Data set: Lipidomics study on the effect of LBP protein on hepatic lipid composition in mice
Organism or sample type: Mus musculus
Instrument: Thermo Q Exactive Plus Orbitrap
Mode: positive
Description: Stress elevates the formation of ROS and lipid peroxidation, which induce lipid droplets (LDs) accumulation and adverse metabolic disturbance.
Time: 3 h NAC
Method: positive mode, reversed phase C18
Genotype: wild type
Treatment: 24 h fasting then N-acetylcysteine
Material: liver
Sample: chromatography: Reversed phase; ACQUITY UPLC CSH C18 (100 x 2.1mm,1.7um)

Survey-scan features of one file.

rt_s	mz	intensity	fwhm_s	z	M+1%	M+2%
1062	1095.9073	1.1e6	5	1	95	-
1062	1142.0468	1.1e6	10	-	-	-
1062	1069.8918	9.8e5	6	1	88	-
1062	1185.0705	7.6e5	5	1	105	101
1062	1412.2166	7.1e5	18	-	-	-
1063	593.5862	1.2e7	5	1	44	-
1063	619.6021	9.4e6	5	1	39	16
1063	565.5544	5.2e6	5	1	53	-
1063	976.9662	3.1e6	5	1	75	-
1063	1175.0429	3.1e6	5	1	86	-
1063	875.8416	2.9e6	8	-	-	-
1063	1073.9247	2.6e6	5	1	77	-
1063	897.8230	2.2e6	5	-	-	-
1063	1116.9671	2.0e6	8	1	106	-
1063	1107.0276	1.6e6	5	1	79	-
1063	647.6327	1.5e6	5	-	-	-
1063	1000.9229	1.0e6	5	1	66	-
1063	1217.1305	6.4e5	7	-	-	-
1063	956.9015	6.4e5	10	-	-	-
1065	871.8076	1.7e6	5	-	-	-
1065	912.8751	9.9e5	8	-	-	-
1066	1014.9403	3.8e6	6	1	71	-
1066	1035.0014	1.1e6	6	-	-	-
1067	996.9307	3.8e6	9	1	72	35
1067	1079.9544	2.7e6	8	-	-	-
1067	1062.9999	2.2e6	5	1	74	-
1067	1035.9112	2.0e6	5	1	85	36
1067	1022.9464	1.8e6	8	1	66	-
1067	848.8389	1.7e6	8	-	-	-
1067	787.6020	9.1e5	39	-	-	-
1067	1059.0023	9.1e5	6	-	-	-
1067	1073.0210	8.5e5	5	-	-	-
1067	1062.9227	7.4e5	12	-	-	-
1067	1211.0722	6.9e5	8	1	78	-
1067	822.8263	6.7e5	5	-	-	-
1069	1091.0293	9.7e6	6	1	72	39
1069	936.8912	7.2e6	5	1	61	-
1069	1053.9399	6.8e6	6	1	41	-
1069	862.8578	6.1e6	6	1	64	15
1069	1078.9510	2.4e6	6	-	-	-
1069	932.9029	1.5e6	5	-	-	-
1069	921.8581	1.1e6	5	-	-	-
1069	958.9215	9.1e5	5	-	-	-
1069	948.7984	7.5e5	41	-	-	-
1070	1065.0140	7.8e6	5	1	69	-
1070	1193.1079	4.5e6	4	-	-	-
1070	1117.0450	4.2e6	6	1	81	56
1070	1175.1238	1.5e6	5	-	-	-
1070	1143.0593	1.4e6	9	1	71	57
1070	947.8756	1.3e6	5	-	-	-
1070	655.5447	1.3e6	8	1	53	-
1070	1383.2291	7.0e5	6	-	-	-
1071	953.8303	7.1e6	5	1	73	32
1071	791.6684	4.4e6	13	1	60	-
1071	369.3507	3.5e6	5	-	-	-
1071	922.8567	3.3e6	4	-	-	-
1071	896.8406	1.7e6	5	-	-	-
1073	972.9294	5.7e6	9	1	80	-
1073	335.2724	4.7e6	9	1	25	-
1073	1031.0084	2.4e6	5	-	-	-
1073	535.4290	1.9e6	8	-	-	-
1073	673.6484	1.3e6	8	-	-	-
1073	536.4324	1.1e6	4	-	-	-
1073	836.8411	7.4e5	5	-	-	-
1074	1123.0135	1.1e7	8	-	-	-
1074	266.7338	5.9e6	8	-	-	-
1074	1108.9950	5.6e6	10	1	84	35
1074	1071.9067	5.5e6	14	1	77	-
1074	1177.0601	5.2e6	6	1	74	-
1074	266.9845	4.9e6	8	-	-	-
1074	1075.9406	4.8e6	5	1	91	30
1074	1125.0228	4.5e6	6	-	-	-
1074	266.7430	2.9e6	8	-	-	-
1074	871.7533	2.9e6	6	-	-	-
1074	405.3505	2.7e6	5	-	-	-
1074	359.2723	2.7e6	5	1	33	-
1074	1107.9780	2.6e6	12	-	-	-
1074	647.6332	2.6e6	5	1	50	-
1074	1163.0408	2.4e6	6	1	89	-
1074	266.9937	2.3e6	8	-	-	-
1074	619.6019	2.1e6	6	1	53	-
1074	615.5137	2.0e6	5	1	48	-
1074	617.5285	1.5e6	6	1	43	-
1074	262.4776	1.3e6	4	-	-	-
1075	1118.9817	3.2e6	9	1	65	-
1075	1004.9934	1.1e6	7	1	93	-
1075	413.3195	6.8e5	11	-	-	-
1075	1087.8792	6.5e5	13	1	87	-
1076	621.6176	3.4e6	5	1	44	-
1076	301.2257	1.7e6	10	-	-	-
1076	351.3038	1.2e6	6	-	-	-
1078	444.3742	9.3e6	5	1	35	6
1078	1038.9218	6.6e6	5	1	83	27
1078	523.4504	2.5e6	6	1	53	-
1078	1073.9144	2.4e6	13	1	42	-
1078	215.1791	2.4e6	5	-	-	-
1078	1047.9088	2.2e6	6	-	-	-
1078	267.2102	1.8e6	9	-	-	-
1078	1016.9567	1.7e6	5	1	80	-
1078	876.8764	1.2e6	5	-	-	-
